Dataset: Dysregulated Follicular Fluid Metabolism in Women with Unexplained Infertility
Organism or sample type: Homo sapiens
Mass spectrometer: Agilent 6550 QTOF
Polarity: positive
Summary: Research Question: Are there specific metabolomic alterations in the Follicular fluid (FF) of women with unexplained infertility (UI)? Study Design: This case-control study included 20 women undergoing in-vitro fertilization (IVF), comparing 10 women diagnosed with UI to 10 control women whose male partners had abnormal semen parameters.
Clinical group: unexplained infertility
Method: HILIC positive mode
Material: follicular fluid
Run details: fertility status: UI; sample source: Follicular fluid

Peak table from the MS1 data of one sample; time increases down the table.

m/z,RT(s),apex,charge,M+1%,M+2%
437.190,248,8.7e3,1,29,-
247.164,248,6.1e3,-,-,-
685.430,248,5.8e3,1,48,-
400.339,248,3.5e3,-,-,-
575.487,248,1.8e3,-,-,-
701.404,248,1.8e3,-,-,-
672.520,248,1.5e3,-,-,-
182.090,248,1.3e3,-,-,-
414.268,248,1.3e3,-,-,-
513.414,248,1.2e3,-,-,-
253.044,248,1.1e3,-,-,-
272.967,252,8.4e3,-,-,-
255.100,252,8.4e3,2,43,-
271.099,252,6.2e3,-,-,-
370.292,252,4.6e3,-,-,-
280.088,252,4.5e3,-,-,-
216.920,252,3.1e3,-,-,-
497.308,252,3.0e3,-,-,-
537.390,252,2.9e3,-,-,-
132.985,252,2.5e3,-,-,-
226.949,252,2.4e3,-,-,-
226.135,252,2.1e3,-,-,-
358.364,252,2.1e3,-,-,-
246.240,252,1.8e3,-,-,-
283.174,252,1.8e3,-,-,-
110.095,252,1.4e3,-,-,-
227.174,252,1.3e3,-,-,-
374.299,252,1.1e3,-,-,-
164.126,255,8.7e3,-,-,-
368.276,255,6.3e3,-,-,-
171.149,255,5.9e3,-,-,-
219.082,255,3.5e3,-,-,-
293.188,255,3.3e3,-,-,-
103.086,255,2.9e3,-,-,-
300.153,255,2.7e3,-,-,-
437.237,255,2.2e3,-,-,-
152.115,255,1.3e3,-,-,-
265.001,255,1.3e3,-,-,-
344.276,260,8.4e3,-,-,-
250.985,260,8.1e3,-,-,-
242.127,260,6.9e3,1,23,-
133.075,260,6.5e3,-,-,-
239.127,260,6.4e3,-,-,-
565.562,260,5.8e3,1,48,-
415.208,260,5.5e3,1,34,-
144.101,260,5.2e3,-,-,-
201.100,260,4.9e3,-,-,-
175.088,260,4.7e3,-,-,-
210.133,260,3.8e3,-,-,-
156.137,260,3.4e3,-,-,-
254.162,260,3.1e3,-,-,-
102.090,260,2.9e3,-,-,-
538.534,260,2.8e3,-,-,-
142.095,260,2.6e3,-,-,-
230.246,260,2.4e3,-,-,-
130.098,260,2.4e3,-,-,-
460.260,260,2.3e3,-,-,-
290.266,260,2.2e3,-,-,-
213.133,260,1.9e3,-,-,-
127.122,260,1.8e3,-,-,-
113.073,260,1.8e3,-,-,-
318.145,260,1.5e3,-,-,-
283.189,260,1.3e3,-,-,-
275.091,264,8.7e3,-,-,-
125.070,264,7.2e3,-,-,-
352.187,264,7.2e3,1,23,-
158.062,264,6.9e3,-,-,-
283.129,264,5.5e3,-,-,-
184.121,264,5.0e3,-,-,-
328.245,264,4.9e3,-,-,-
302.229,264,4.7e3,-,-,-
455.115,264,4.6e3,-,-,-
240.125,264,4.3e3,-,-,-
423.224,264,4.3e3,-,-,-
256.098,264,4.2e3,-,-,-
340.246,264,3.7e3,-,-,-
311.161,264,3.0e3,-,-,-
156.112,264,2.9e3,-,-,-
354.167,264,2.8e3,-,-,-
338.228,264,2.3e3,-,-,-
127.084,264,2.2e3,-,-,-
218.205,264,2.2e3,-,-,-
708.492,264,1.9e3,-,-,-
227.145,264,1.9e3,-,-,-
199.153,270,6.6e3,-,-,-
175.142,270,5.6e3,-,-,-
212.093,270,5.4e3,-,-,-
364.188,270,4.6e3,1,34,-
272.084,270,4.5e3,-,-,-
368.181,270,4.1e3,-,-,-
140.068,270,3.7e3,-,-,-
351.174,270,3.7e3,-,-,-
326.172,270,3.0e3,-,-,-
441.286,270,2.8e3,-,-,-
119.086,270,2.7e3,-,-,-
279.065,270,2.6e3,-,-,-
115.086,270,2.3e3,-,-,-
217.048,270,2.2e3,-,-,-
333.106,273,9.0e3,-,-,-
814.625,273,8.2e3,1,54,-
